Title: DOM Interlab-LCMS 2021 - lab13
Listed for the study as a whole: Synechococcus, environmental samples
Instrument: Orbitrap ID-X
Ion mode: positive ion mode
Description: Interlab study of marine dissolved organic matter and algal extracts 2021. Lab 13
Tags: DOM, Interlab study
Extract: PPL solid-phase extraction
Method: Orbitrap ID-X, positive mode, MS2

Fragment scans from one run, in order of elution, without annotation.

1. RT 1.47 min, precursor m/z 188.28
60.10 8
82.15 14
83.13 34
84.13 38
86.15 13
98.16 9
110.17 17
111.15 60
114.17 7
126.18 22
128.20 100
152.22 7
170.25 38
188.28 8

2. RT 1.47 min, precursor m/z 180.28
57.02 36
93.15 6
98.09 7
112.08 4
114.08 8
116.12 4
120.20 56
134.23 4
148.22 47
162.25 11
162.29 16
180.24 9
180.28 100
180.32 35

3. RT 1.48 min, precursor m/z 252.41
132.10 6
136.21 13
188.10 7
192.29 5
194.12 9
212.15 15
230.18 5
234.34 24
234.38 7
252.36 7
252.37 37
252.38 7
252.41 100
252.45 20

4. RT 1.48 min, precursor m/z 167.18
57.02 5
79.13 6
85.04 72
93.16 5
103.07 16
104.16 10
107.19 6
120.20 15
121.10 5
121.20 100
154.20 7
167.24 17
167.25 5
167.28 9

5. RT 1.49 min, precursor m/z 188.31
60.10 7
82.15 16
83.13 33
84.13 38
86.15 14
98.16 8
110.17 15
111.15 54
114.17 9
126.18 21
128.20 100
146.23 10
170.25 37
188.28 9

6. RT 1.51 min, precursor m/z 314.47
70.13 11
72.15 13
105.14 14
133.18 11
149.21 49
173.54 29
173.55 11
243.41 41
314.43 12
314.45 23
314.47 18
314.48 80
314.51 30
314.56 100

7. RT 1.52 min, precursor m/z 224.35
57.00 8
73.01 12
91.04 6
93.16 18
114.08 100
121.18 7
132.11 53
142.10 36
155.14 8
156.13 7
160.13 60
165.22 11
224.35 39
224.39 23

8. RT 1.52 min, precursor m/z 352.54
70.13 13
74.13 16
88.16 16
98.16 11
118.20 12
160.26 27
173.54 22
174.28 100
192.31 37
335.46 14
352.50 11
352.52 81
352.55 53
352.56 17

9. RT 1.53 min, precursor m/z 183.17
57.00 13
73.01 18
91.04 9
95.18 4
114.08 100
119.09 6
123.20 7
132.11 53
142.10 11
155.14 6
160.13 19
183.29 4
183.33 3

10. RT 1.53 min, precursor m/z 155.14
67.12 4
73.01 77
91.04 65
95.14 6
109.07 9
109.17 3
109.21 3
114.08 100
114.20 7
132.11 22
155.24 6
155.31 6

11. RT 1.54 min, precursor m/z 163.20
67.08 5
68.09 34
85.11 5
105.14 8
131.15 100
148.24 4
163.20 3
163.24 3
163.27 11

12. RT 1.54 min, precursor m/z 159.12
55.99 92
73.01 22
77.01 17
85.11 21
91.04 23
91.14 100
97.06 14
99.14 15
115.09 52
118.08 25
136.08 32
142.26 29
159.24 39
159.25 18

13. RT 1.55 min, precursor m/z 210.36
115.09 4
118.15 5
128.15 3
129.08 5
146.17 16
150.24 3
154.20 3
164.31 4
192.29 5
192.33 5
210.28 4
210.32 14
210.36 100
210.39 8

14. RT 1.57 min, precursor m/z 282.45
58.12 33
70.13 9
81.15 11
109.21 9
168.27 9
173.54 14
188.19 9
207.31 9
223.33 21
225.35 10
226.37 100
244.23 12
266.39 44
266.44 15

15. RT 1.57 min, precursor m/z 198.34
60.10 27
75.01 12
93.16 13
107.10 14
113.09 14
116.08 62
116.12 12
130.11 13
138.23 15
173.54 18
180.32 37
198.31 44
198.35 100
198.38 19

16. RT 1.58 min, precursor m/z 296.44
88.13 27
160.23 4
178.26 7
191.30 3
194.31 6
236.36 15
238.34 16
251.19 5
254.39 3
278.45 4
296.40 4
296.44 100
296.48 38
296.52 5

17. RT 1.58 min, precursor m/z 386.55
83.13 20
85.11 28
87.13 25
99.14 16
111.15 17
113.14 12
127.16 12
129.18 12
155.19 100
173.22 42
173.54 19
191.24 12
386.55 12
386.59 15

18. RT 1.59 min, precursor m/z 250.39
84.13 4
105.14 5
126.18 8
158.24 5
176.28 8
182.26 6
200.29 9
204.28 7
232.31 19
232.36 10
250.33 5
250.36 17
250.39 100
250.43 29

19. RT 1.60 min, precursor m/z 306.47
96.18 4
112.19 2
116.19 2
126.18 2
137.20 8
209.09 2
240.34 4
261.38 5
272.40 5
274.42 8
289.40 15
306.44 18
306.47 100
306.51 18

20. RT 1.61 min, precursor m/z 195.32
73.01 43
89.15 32
90.15 33
91.04 33
109.07 5
114.08 100
132.10 61
133.22 4
134.22 11
136.21 3
155.14 7
164.23 3

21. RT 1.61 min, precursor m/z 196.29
73.01 42
89.15 39
90.15 37
91.04 29
109.07 6
114.08 100
132.11 60
133.22 5
134.22 13
155.14 7
196.29 5
196.32 6
196.33 13
196.36 14

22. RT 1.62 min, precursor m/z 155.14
67.12 5
73.01 85
81.15 5
91.04 76
95.14 6
109.07 17
109.21 4
114.08 100
114.20 10
132.11 61
155.14 7
155.22 4
155.27 4
155.31 6

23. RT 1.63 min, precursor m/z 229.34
60.10 18
83.13 47
84.13 51
98.16 66
110.17 34
111.15 58
126.18 37
128.20 85
133.23 20
152.22 18
169.26 23
170.25 100
229.35 35
229.38 24

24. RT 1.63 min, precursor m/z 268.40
55.07 6
57.09 2
58.12 2
60.14 2
87.13 5
93.10 5
147.17 5
158.27 4
173.54 2
250.36 2
250.39 2
268.40 100
268.42 31
268.46 16

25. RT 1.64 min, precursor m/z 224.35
57.00 8
58.12 4
73.01 6
91.04 4
93.16 14
98.07 8
114.08 100
121.18 6
132.10 18
142.10 56
160.13 22
165.22 11
224.35 36
224.39 24

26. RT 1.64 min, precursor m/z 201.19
81.15 11
95.18 13
114.08 17
116.09 16
123.20 18
132.11 100
133.09 7
150.13 55
151.23 15
156.13 9
160.13 22
173.17 10
178.16 20
201.30 8

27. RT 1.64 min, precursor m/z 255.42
58.12 8
84.16 3
125.23 3
158.24 6
159.23 12
173.54 3
176.27 13
208.25 8
237.30 3
238.29 10
255.30 3
255.33 7
255.39 13
255.42 100

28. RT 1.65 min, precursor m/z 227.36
70.13 100
85.04 4
107.19 3
120.09 5
121.22 4
130.21 57
149.24 4
164.10 3
167.24 3
167.27 4
227.33 3
227.36 39

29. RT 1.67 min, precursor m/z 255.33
58.12 9
130.19 8
147.21 6
158.24 17
159.23 32
160.23 6
176.27 35
208.25 22
237.30 6
238.29 27
255.30 5
255.33 20
255.39 13
255.42 100

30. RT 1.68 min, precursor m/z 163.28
67.08 3
68.09 24
71.12 2
85.11 5
87.13 3
94.16 2
105.14 9
122.22 3
131.15 58
135.23 8
148.24 7
163.24 3
163.27 19
163.28 100

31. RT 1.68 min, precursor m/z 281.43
72.15 7
136.21 3
173.54 3
190.27 2
194.12 4
217.16 2
245.37 30
263.36 6
263.40 26
264.38 4
264.42 2
281.39 13
281.43 100
281.47 6

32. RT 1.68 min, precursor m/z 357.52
173.54 3
196.29 2
209.30 4
251.35 5
265.38 3
282.40 14
283.41 13
289.40 2
297.44 14
310.42 16
311.43 13
342.48 6
357.52 100
357.56 3

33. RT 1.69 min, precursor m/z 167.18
57.02 7
57.09 5
85.04 100
103.07 24
107.17 10
107.19 8
108.18 6
121.10 10
123.17 10
135.19 31
167.24 32
167.25 9
167.27 6
167.28 5

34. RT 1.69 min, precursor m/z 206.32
59.11 48
77.14 11
85.04 68
87.13 100
89.15 40
93.16 11
103.07 15
103.14 97
103.18 19
124.10 8
149.24 14
163.26 36
164.27 10
173.54 10

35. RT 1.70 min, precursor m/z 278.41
163.25 8
166.25 4
173.12 4
201.25 6
214.13 3
219.27 17
232.35 4
234.38 6
260.37 4
260.39 6
278.38 7
278.41 100
278.45 67
278.49 9

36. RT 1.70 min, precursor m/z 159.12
55.99 100
71.12 13
73.01 18
85.11 21
91.04 17
95.18 18
99.14 15
115.09 77
118.08 19
126.09 13
136.08 25
159.25 39
159.26 14
159.27 17

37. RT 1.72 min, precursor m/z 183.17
57.00 13
73.01 20
91.04 12
95.18 5
114.08 100
119.09 7
123.20 8
132.11 56
142.10 12
155.14 7
160.13 17
183.28 3
183.29 10
183.33 4

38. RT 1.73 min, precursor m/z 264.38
173.54 4
190.27 3
196.29 5
200.31 3
203.30 6
204.30 4
218.33 13
228.33 6
246.36 39
246.39 5
264.35 5
264.38 100
264.42 74
264.46 20

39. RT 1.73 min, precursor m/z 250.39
105.14 5
176.28 7
190.31 3
204.28 8
204.34 3
206.32 4
232.31 20
232.33 3
232.36 7
250.27 3
250.33 7
250.36 23
250.39 100
250.43 27

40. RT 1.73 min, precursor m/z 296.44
88.13 24
94.16 4
178.26 9
194.31 5
236.36 12
237.37 4
238.34 15
251.19 7
255.33 4
278.41 4
296.40 4
296.44 100
296.48 58
296.52 5

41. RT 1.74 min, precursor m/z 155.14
67.12 6
73.01 85
73.15 3
81.15 5
91.04 73
95.14 6
109.07 10
109.17 3
114.08 100
114.20 8
125.13 5
127.20 3
132.10 24
155.31 8

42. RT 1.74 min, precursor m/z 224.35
57.00 8
73.01 12
91.04 6
93.16 21
114.08 100
121.18 8
132.10 56
142.10 39
155.14 7
156.13 7
160.13 59
165.22 13
224.35 44
224.39 36

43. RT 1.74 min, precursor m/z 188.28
55.11 19
60.10 33
82.15 23
83.13 97
84.13 93
86.15 27
98.16 18
110.17 36
111.15 82
126.18 33
128.20 100
170.25 89
188.28 21
188.29 33

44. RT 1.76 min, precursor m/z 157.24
55.11 30
57.02 65
69.07 23
69.14 18
75.01 17
83.17 15
93.16 29
95.11 22
95.18 16
97.12 15
97.16 100
111.19 33
116.08 22
157.21 55

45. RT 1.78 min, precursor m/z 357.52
138.19 3
173.54 4
196.29 2
251.35 4
282.40 11
283.41 12
289.40 3
297.44 11
310.42 12
311.43 10
323.43 2
342.48 6
357.47 2
357.52 100

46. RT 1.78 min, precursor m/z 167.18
57.02 9
57.09 7
85.04 100
93.16 7
103.07 24
107.17 11
107.19 10
121.10 9
135.19 32
167.24 7
167.25 18
167.26 7
167.27 7
167.28 7

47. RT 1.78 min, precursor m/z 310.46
59.11 2
135.18 2
136.21 2
161.26 3
173.54 5
236.35 2
250.35 2
265.38 2
278.40 11
292.48 2
293.40 3
310.46 100
310.51 24
310.54 3

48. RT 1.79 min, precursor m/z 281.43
95.18 2
127.16 2
150.20 2
173.55 2
178.26 2
221.35 3
236.36 2
245.37 46
263.40 24
264.38 2
281.39 7
281.43 100
281.47 5
281.47 4

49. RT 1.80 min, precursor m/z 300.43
70.13 3
173.54 5
179.30 9
226.37 31
240.40 4
246.39 5
254.13 3
264.42 6
282.41 19
282.45 3
300.43 100
300.46 7
300.48 33
300.51 12

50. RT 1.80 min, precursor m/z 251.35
59.11 6
88.13 28
146.20 100
188.10 4
233.32 6
251.35 17
251.39 14

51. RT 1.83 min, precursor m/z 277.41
56.11 10
74.13 46
84.13 28
116.19 35
144.21 45
158.24 10
176.27 100
184.24 13
231.34 16
254.13 10
259.37 12
277.39 43
277.41 13
277.43 50

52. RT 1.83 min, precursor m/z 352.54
74.13 70
88.16 23
98.16 25
112.19 27
118.20 100
160.26 25
174.28 48
320.49 29
335.46 30
352.49 23
352.50 18
352.52 97
352.54 27
352.56 49

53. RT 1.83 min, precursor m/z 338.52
87.13 29
98.16 13
130.22 61
146.23 13
160.26 11
173.54 15
288.43 14
306.46 98
321.43 17
321.46 12
338.50 38
338.51 32
338.53 100
338.57 21

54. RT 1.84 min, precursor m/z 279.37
116.19 6
136.21 6
149.17 19
173.54 4
201.25 11
215.35 4
216.13 6
219.27 39
233.36 4
261.38 10
279.37 100
279.41 37
279.45 32
279.48 4

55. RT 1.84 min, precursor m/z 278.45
116.19 2
149.17 2
162.25 1
166.25 2
176.27 1
201.25 2
218.33 1
219.27 8
246.36 3
261.38 2
278.38 2
278.41 19
278.45 100
278.49 3

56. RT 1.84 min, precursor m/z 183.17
57.00 13
73.01 20
91.04 13
95.18 4
114.08 100
119.09 8
123.20 10
132.11 55
142.10 11
155.14 6
160.13 19
183.29 5
183.33 3

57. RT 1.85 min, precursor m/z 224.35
57.00 8
73.01 5
79.13 5
93.16 17
98.07 8
114.08 100
121.18 8
132.11 18
142.10 57
156.13 4
160.13 25
165.22 12
224.35 34
224.39 26

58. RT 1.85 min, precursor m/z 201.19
67.12 7
81.15 12
95.18 15
114.08 20
116.09 39
123.20 20
132.10 100
142.10 6
150.13 20
151.22 14
156.13 6
160.13 30
178.16 6
201.35 6

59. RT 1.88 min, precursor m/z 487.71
85.11 9
111.15 6
129.23 7
155.19 5
173.53 6
173.54 34
196.29 8
306.19 6
322.90 6
327.58 17
453.59 5
470.62 7
487.67 6
487.71 100

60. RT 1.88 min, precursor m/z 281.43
103.14 2
173.54 2
178.26 1
221.31 2
221.35 2
236.36 2
245.37 44
246.38 2
263.40 26
264.38 4
281.39 7
281.43 100
281.47 3
281.47 2
